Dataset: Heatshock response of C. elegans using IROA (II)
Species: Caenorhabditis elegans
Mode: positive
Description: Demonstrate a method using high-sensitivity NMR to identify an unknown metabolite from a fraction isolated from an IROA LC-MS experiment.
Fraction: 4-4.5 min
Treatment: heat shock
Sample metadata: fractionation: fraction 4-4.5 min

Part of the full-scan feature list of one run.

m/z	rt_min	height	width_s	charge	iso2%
280.227	7.61	2.4e6	4	1	-
219.174	7.61	2.3e6	5	1	-
186.128	7.61	1.3e6	11	1	-
127.112	7.62	5.0e5	5	-	-
158.964	7.62	4.7e5	6	-	-
109.101	7.63	1.0e6	5	1	-
544.369	7.64	3.2e6	4	1	-
136.022	7.68	6.1e5	5	-	-
290.233	7.68	8.8e5	6	1	-
216.196	7.69	9.6e5	3	1	-
397.183	7.69	5.5e5	23	1	-
238.178	7.69	5.0e5	3	-	-
588.396	7.72	1.8e6	4	1	8
347.231	7.72	6.0e5	2	1	-
325.249	7.72	4.8e5	3	1	-
315.264	7.72	1.2e6	4	1	-
337.246	7.72	1.1e6	4	-	-
125.986	7.75	5.0e6	95	-	-
238.093	7.75	5.1e5	6	-	-
632.422	7.76	1.1e6	3	1	9
81.520	7.79	8.2e5	2	-	-
676.448	7.81	5.9e5	3	1	-
233.175	7.81	1.3e6	5	1	-
280.227	7.82	3.4e6	4	1	-
219.174	7.83	3.4e6	4	1	-
240.232	7.84	1.1e6	8	1	-
81.520	7.85	7.7e5	3	-	-
109.101	7.87	6.5e5	4	-	-
129.091	7.90	6.7e5	5	-	-
338.254	7.91	7.1e5	4	1	-
315.264	7.92	1.2e6	3	1	-
337.246	7.92	1.0e6	3	-	-
339.142	7.93	1.2e6	12	-	-
186.222	7.93	5.6e5	31	-	-
334.186	7.95	1.8e6	12	-	-
81.520	7.97	8.1e5	2	-	-
289.249	7.99	9.5e5	3	1	-
175.117	8.00	3.2e6	34	-	-
225.044	8.00	7.0e5	3	-	-
81.520	8.00	7.7e5	1	-	-
307.248	8.00	5.7e5	4	1	-
398.229	8.00	4.9e5	4	1	-
362.217	8.00	4.8e5	24	-	-
382.280	8.01	9.1e5	4	1	-
227.164	8.03	1.3e6	6	1	-
209.154	8.03	4.9e5	9	-	-
292.227	8.04	1.5e6	4	1	-
261.133	8.05	6.3e5	16	1	-
81.520	8.05	9.0e5	3	-	-
299.110	8.07	1.0e6	4	1	-
277.128	8.07	1.2e6	4	1	-
250.217	8.08	5.2e5	4	1	-
348.274	8.09	5.4e6	4	1	2
353.230	8.09	2.8e6	4	1	-
295.227	8.09	1.1e6	6	1	-
426.306	8.09	8.8e5	3	1	-
220.206	8.09	6.9e5	8	1	-
173.117	8.09	5.8e5	4	-	-
81.520	8.09	8.4e5	3	-	-
155.107	8.09	6.2e5	33	-	-
219.174	8.10	5.7e6	16	-	-
195.138	8.10	8.8e5	8	1	-
129.091	8.10	6.1e5	3	-	-
214.159	8.10	5.9e5	5	1	-
376.269	8.10	5.0e5	4	1	-
169.122	8.13	1.1e6	6	1	-
306.243	8.13	5.6e5	5	-	-
266.173	8.15	3.1e6	3	1	-
470.333	8.15	5.9e5	4	1	-
226.180	8.15	4.2e6	3	1	-
81.520	8.17	7.3e5	5	-	-
214.180	8.17	7.1e5	19	-	-
115.112	8.18	5.9e5	4	-	-
191.164	8.18	5.1e6	4	1	4
213.146	8.18	1.6e6	4	1	-
220.178	8.18	9.3e5	16	-	-
296.243	8.19	4.6e6	10	-	-
292.227	8.19	1.8e6	4	1	-
279.217	8.21	5.5e6	10	1	-
301.199	8.21	1.0e6	9	1	-
297.247	8.22	7.0e5	10	-	-
278.248	8.23	1.5e6	4	1	-
230.248	8.26	4.6e6	5	1	-
277.128	8.26	1.3e6	3	1	-
299.110	8.26	9.6e5	3	1	-
306.243	8.26	6.1e5	4	-	-
481.349	8.26	4.7e5	4	1	-
356.280	8.28	1.4e6	4	1	-
163.039	8.28	5.1e5	3	-	-
81.520	8.29	6.7e5	3	-	-
262.155	8.29	5.7e5	4	-	-
202.180	8.31	5.8e5	5	1	-
103.075	8.31	1.3e6	9	1	-
224.186	8.31	1.3e6	9	1	-
169.122	8.31	7.4e5	4	1	-
327.141	8.35	6.3e5	10	1	-
322.186	8.35	8.3e5	12	-	-
246.206	8.35	4.9e5	4	-	-
191.164	8.36	4.3e6	3	1	-
278.248	8.36	1.7e6	5	-	-
213.146	8.37	1.2e6	3	1	-
341.194	8.38	6.1e5	3	1	-
102.034	8.39	5.8e6	6	-	-
488.951	8.40	9.5e5	6	-	-
564.987	8.42	4.8e5	5	-	-
308.207	8.42	2.9e6	5	1	-
356.280	8.42	1.6e6	4	1	-
313.162	8.43	2.2e6	5	1	-
291.180	8.43	1.4e6	5	1	-
198.050	8.44	6.8e5	6	-	-
102.034	8.46	5.6e6	3	-	-
196.052	8.46	2.1e6	6	1	-
282.191	8.47	9.3e5	6	1	-
175.117	8.50	2.6e6	29	-	-
304.175	8.50	4.8e5	16	-	-
261.110	8.50	2.2e6	5	1	-
239.128	8.50	1.5e6	5	1	-
163.075	8.50	8.8e5	5	1	-
123.081	8.50	7.1e5	264	-	-
158.154	8.50	5.4e5	8	-	-
102.034	8.51	5.8e6	4	-	-
81.520	8.52	6.8e5	8	-	-
222.170	8.52	1.3e6	8	-	-
261.073	8.52	4.8e5	7	-	-
205.144	8.53	3.5e6	8	-	-
87.044	8.53	7.8e5	8	-	-
254.248	8.56	1.7e6	6	1	-
234.170	8.56	8.7e5	5	1	-
227.125	8.56	5.7e5	7	-	-
291.217	8.58	5.5e5	10	1	-
235.190	8.60	6.1e5	5	1	-
314.211	8.61	7.7e5	5	1	-
302.196	8.63	6.3e5	14	-	-
189.149	8.63	4.8e5	8	1	-
385.183	8.64	8.8e5	13	-	-
261.110	8.65	1.6e6	3	1	-
81.520	8.65	6.1e5	23	-	-
163.075	8.65	6.0e5	4	-	-
239.128	8.65	9.9e5	3	1	-
205.144	8.72	8.0e5	3	1	-
163.112	8.72	1.5e6	3	1	-
123.049	8.76	4.9e5	38	-	-
219.174	8.79	5.7e6	9	1	-
312.232	8.80	7.5e5	9	-	-
125.071	8.81	6.9e5	298	-	-
225.196	8.84	2.1e6	3	1	-
247.178	8.84	1.1e6	3	1	-
163.112	8.85	1.5e6	4	1	-
102.034	8.86	4.5e6	5	-	-
353.230	8.86	7.6e5	10	1	-
242.284	8.87	2.1e6	10	1	-
198.185	8.90	1.7e6	4	1	-
250.178	8.92	1.8e6	14	-	-
248.165	8.92	6.9e5	3	1	-
228.196	8.97	3.5e6	13	1	-
188.958	8.97	8.7e5	264	-	-
223.133	8.97	1.5e6	4	1	-
240.232	8.99	1.8e6	7	1	-
81.520	9.00	5.8e5	5	-	-
381.251	9.00	5.3e5	7	1	-
279.093	9.00	1.9e6	3	1	-
292.206	9.00	1.1e6	5	1	-
184.170	9.00	5.3e5	7	-	-
139.112	9.02	6.5e5	16	-	-
198.185	9.02	1.2e6	4	1	-
213.102	9.05	3.9e6	4	1	-
102.034	9.06	4.6e6	10	-	-
127.112	9.06	9.2e5	6	1	-
145.122	9.06	7.5e5	4	-	-
354.285	9.07	1.8e6	8	-	-
109.101	9.07	1.7e6	4	1	-
81.520	9.07	5.3e5	18	-	-
279.093	9.09	2.8e6	3	1	-
361.126	9.19	5.6e5	7	1	-
158.154	9.20	4.8e6	3	1	-
249.206	9.22	2.3e6	6	1	-
274.274	9.22	1.6e6	6	1	-
285.290	9.22	7.5e5	7	1	-
102.034	9.22	3.8e6	12	-	-
266.233	9.23	6.1e5	9	1	-
301.285	9.24	3.2e6	5	1	-
225.196	9.24	1.3e6	4	1	-
170.096	9.24	5.3e5	4	-	-
491.225	9.25	1.0e6	4	1	-
272.222	9.26	8.3e5	4	1	-
172.170	9.27	9.4e5	4	1	-
219.187	9.28	3.3e6	4	1	-
225.196	9.33	1.0e6	4	-	-
279.207	9.33	2.3e6	6	1	-
219.174	9.33	7.5e5	7	-	-
172.170	9.36	8.0e5	3	1	-
318.191	9.36	1.0e6	7	1	-
178.123	9.37	3.7e6	4	1	-
122.060	9.37	7.7e5	4	-	-
255.157	9.40	5.4e5	4	1	-
275.150	9.44	7.9e5	3	1	-
102.034	9.45	3.4e6	4	-	-
294.228	9.45	1.2e6	3	-	-
277.201	9.45	8.4e5	3	1	-
171.138	9.45	8.0e5	4	1	-
299.183	9.45	7.3e5	3	1	-
156.120	9.46	5.8e5	50	-	-
348.202	9.48	5.8e5	4	-	-
102.034	9.49	3.4e6	13	-	-
288.290	9.49	2.6e6	13	1	-
260.149	9.50	2.0e6	4	1	-
243.123	9.51	1.6e6	4	1	-
294.241	9.51	5.0e5	5	1	-
272.258	9.52	1.9e6	5	1	-
309.131	9.52	4.9e6	3	1	2
287.149	9.52	3.4e6	3	1	-
299.269	9.52	8.6e5	5	1	-
332.207	9.53	1.3e6	3	1	-
84.081	9.54	4.1e6	12	-	-
172.170	9.55	1.2e6	3	1	-
302.305	9.56	4.8e5	7	1	-
240.196	9.58	1.4e6	4	1	-
366.285	9.62	8.1e5	3	1	-
288.253	9.65	3.0e6	6	1	-
410.311	9.65	7.2e5	3	1	-
172.170	9.65	1.1e6	4	1	-
258.279	9.65	5.4e5	7	1	-
288.290	9.66	4.7e6	6	1	2
353.230	9.66	5.9e5	7	1	-
454.338	9.66	5.3e5	3	1	-
364.197	9.68	2.5e6	4	1	3
200.237	9.68	1.9e6	8	1	-
369.152	9.68	9.0e5	4	1	-
169.159	9.69	5.0e5	22	-	-
319.227	9.71	1.2e6	4	1	-
206.121	9.72	2.0e6	4	1	4
171.138	9.72	7.3e5	5	1	-
132.048	9.72	5.1e5	4	-	-
294.228	9.73	1.1e6	3	-	-
299.183	9.73	7.2e5	3	1	-
277.201	9.73	6.7e5	3	1	-
186.185	9.80	4.7e6	12	1	-
243.084	9.82	5.9e5	7	1	-
177.055	9.83	2.5e6	4	1	-
223.097	9.83	1.5e6	4	1	-
149.023	9.83	1.2e6	4	1	-
193.122	9.84	4.9e5	4	1	-
288.290	9.85	2.2e6	6	-	-
84.081	9.88	4.1e6	24	-	-
480.309	9.90	1.9e6	34	-	-
358.235	9.90	6.6e5	3	1	24
214.253	9.91	4.5e6	8	1	-
481.312	9.91	1.8e6	35	-	-
502.382	9.91	8.4e5	34	-	-
500.376	9.91	6.9e5	33	-	-
362.217	9.92	1.1e6	4	1	-
482.315	9.92	9.5e5	34	1	-
299.187	9.92	9.4e5	3	1	-
402.262	9.92	7.7e5	3	1	28
446.288	9.93	5.2e5	3	1	38
343.213	9.95	9.8e5	4	1	-
503.386	9.96	5.5e5	34	-	-
333.167	9.97	3.6e6	3	1	3
501.379	9.97	8.7e5	34	-	-
230.248	9.97	2.8e6	7	1	-
423.029	10.02	2.2e6	4	1	-
398.327	10.03	4.7e5	5	1	-
255.195	10.04	8.5e5	6	1	-
252.217	10.06	1.4e6	3	1	-
103.075	10.06	8.1e5	3	-	-
362.326	10.06	4.9e5	6	1	-
338.267	10.09	5.6e5	3	1	-
337.235	10.11	7.5e5	4	1	-
238.093	10.13	3.3e6	3	1	8
164.020	10.13	6.7e5	3	-	-
125.133	10.13	5.3e5	9	-	-
289.105	10.14	5.1e5	3	-	-
246.160	10.15	1.2e6	3	1	-
362.217	10.16	1.7e6	5	1	-
489.173	10.17	1.3e6	3	1	-
484.218	10.17	1.2e6	3	1	-
494.405	10.19	5.7e5	6	1	-
538.431	10.19	5.0e5	6	1	-
268.263	10.19	6.2e5	4	1	-
250.147	10.23	1.1e6	3	1	-
132.048	10.23	1.1e6	3	-	-
503.286	10.24	9.6e5	5	-	-
519.341	10.25	6.3e5	5	-	-
501.281	10.25	4.2e6	5	-	-
500.277	10.25	3.5e6	5	-	-
523.354	10.25	2.1e6	5	-	-
524.357	10.25	1.6e6	5	1	-
521.348	10.25	1.6e6	5	-	-
520.344	10.25	1.1e6	5	-	-
502.284	10.26	2.5e6	5	-	-
522.351	10.26	2.0e6	6	-	-
401.047	10.26	7.3e5	4	1	-
523.263	10.26	5.3e5	6	-	-
262.201	10.27	9.8e5	3	1	-
242.284	10.30	2.4e6	8	-	-
257.117	10.34	1.3e6	3	1	-
292.191	10.36	1.6e6	4	1	-
235.133	10.36	1.6e6	4	1	-
275.164	10.36	1.0e6	3	1	-
452.277	10.36	5.9e5	7	-	-
453.281	10.36	4.8e5	7	1	21
437.193	10.38	4.9e6	4	1	4
263.222	10.38	1.0e6	5	1	-
453.167	10.38	7.1e5	4	1	-
119.086	10.38	6.1e5	4	1	-
460.269	10.38	2.2e6	4	1	5
473.265	10.38	1.7e6	4	1	4
280.248	10.38	1.3e6	5	-	-
311.126	10.39	6.5e5	5	1	-
183.081	10.40	6.8e5	4	1	-
310.235	10.42	4.8e6	3	1	2
324.275	10.43	9.1e5	4	1	-
368.301	10.44	1.1e6	3	1	-
412.327	10.44	9.5e5	4	1	-
456.353	10.44	6.4e5	3	1	-
348.326	10.48	5.2e6	5	1	3
209.154	10.49	5.2e6	4	1	-
329.316	10.50	5.4e5	7	-	-
170.056	10.50	5.6e5	5	-	-
457.334	10.51	6.7e5	8	-	-
459.341	10.51	5.9e5	8	-	-
378.212	10.52	2.0e6	3	1	-
440.277	10.52	1.9e6	8	-	-
441.281	10.52	1.9e6	8	1	15
458.337	10.52	7.1e5	8	-	-
456.331	10.52	4.9e5	8	-	-
167.013	10.53	5.5e6	1	-	-
313.237	10.53	7.3e5	7	1	-
285.185	10.53	6.1e5	3	1	-
330.264	10.53	6.1e5	9	1	-
198.185	10.53	1.1e6	6	-	-
335.219	10.54	8.4e5	10	-	-
412.197	10.54	8.9e5	3	1	-
405.095	10.54	5.4e5	3	1	-
367.139	10.54	5.1e5	3	1	-
191.180	10.62	5.0e5	5	-	-
332.280	10.63	6.1e5	5	1	-
503.296	10.64	2.7e6	6	-	-
502.293	10.64	2.2e6	6	-	-
504.299	10.64	1.5e6	6	1	15
524.367	10.64	1.1e6	5	-	-
525.370	10.64	1.1e6	5	-	-
523.364	10.64	8.7e5	6	-	-
526.373	10.64	8.4e5	5	1	-
522.361	10.64	5.5e5	4	-	-
244.227	10.64	1.5e6	4	1	-
326.207	10.64	9.0e5	3	1	-
251.128	10.66	5.1e6	3	1	-
200.232	10.66	6.0e5	2	-	-
257.099	10.66	5.3e5	6	-	-
200.172	10.66	6.1e5	1	-	-
440.277	10.67	7.4e5	7	-	-
124.087	10.68	2.5e6	221	-	-
105.042	10.69	1.7e6	111	-	-
441.281	10.69	6.1e5	8	-	-
201.199	10.70	1.1e6	5	-	-
207.138	10.70	9.9e5	4	1	-
227.200	10.71	6.7e5	5	1	-
226.952	10.71	5.9e5	155	-	-
376.306	10.72	1.1e6	5	1	-
200.209	10.73	1.6e6	5	-	-
200.230	10.73	9.6e5	3	-	-
378.212	10.75	1.6e6	6	1	-
383.168	10.75	8.4e5	5	1	-
200.180	10.75	6.0e5	2	-	-
200.221	10.75	5.6e5	3	-	-
558.421	10.75	5.5e5	10	-	-
514.395	10.76	8.1e5	10	1	13
200.170	10.76	8.0e5	6	-	-
470.369	10.77	1.3e6	10	1	-
338.290	10.78	1.4e6	11	1	-
382.316	10.78	2.6e6	11	1	-
501.369	10.78	2.3e6	8	-	-
426.343	10.78	2.0e6	10	1	3
481.303	10.78	1.4e6	7	1	14
495.350	10.78	1.1e6	8	-	-
501.278	10.78	9.6e5	8	1	-
500.275	10.78	9.2e5	8	-	-
321.264	10.78	5.4e5	6	1	-
520.340	10.78	5.1e5	8	-	-
497.357	10.79	2.8e6	8	-	-
494.347	10.79	5.3e5	8	-	-
496.354	10.80	1.6e6	8	-	-
499.363	10.80	4.6e6	8	-	-
480.299	10.80	4.2e6	7	-	-
500.366	10.80	4.1e6	8	-	-
498.360	10.80	4.0e6	8	-	-
371.240	10.80	2.8e6	4	1	3
521.344	10.80	5.1e5	8	-	-
502.295	10.83	1.3e6	6	-	-
524.366	10.83	9.1e5	6	-	-
526.373	10.83	6.5e5	5	1	-
503.297	10.84	1.8e6	6	-	-
504.299	10.84	1.0e6	6	1	10
525.370	10.84	8.4e5	6	-	-
300.290	10.84	5.7e5	5	1	-
231.159	10.84	5.1e5	4	1	-
170.096	10.86	2.8e6	4	1	-
260.176	10.89	5.0e5	3	1	-
270.316	10.89	8.1e5	6	1	-
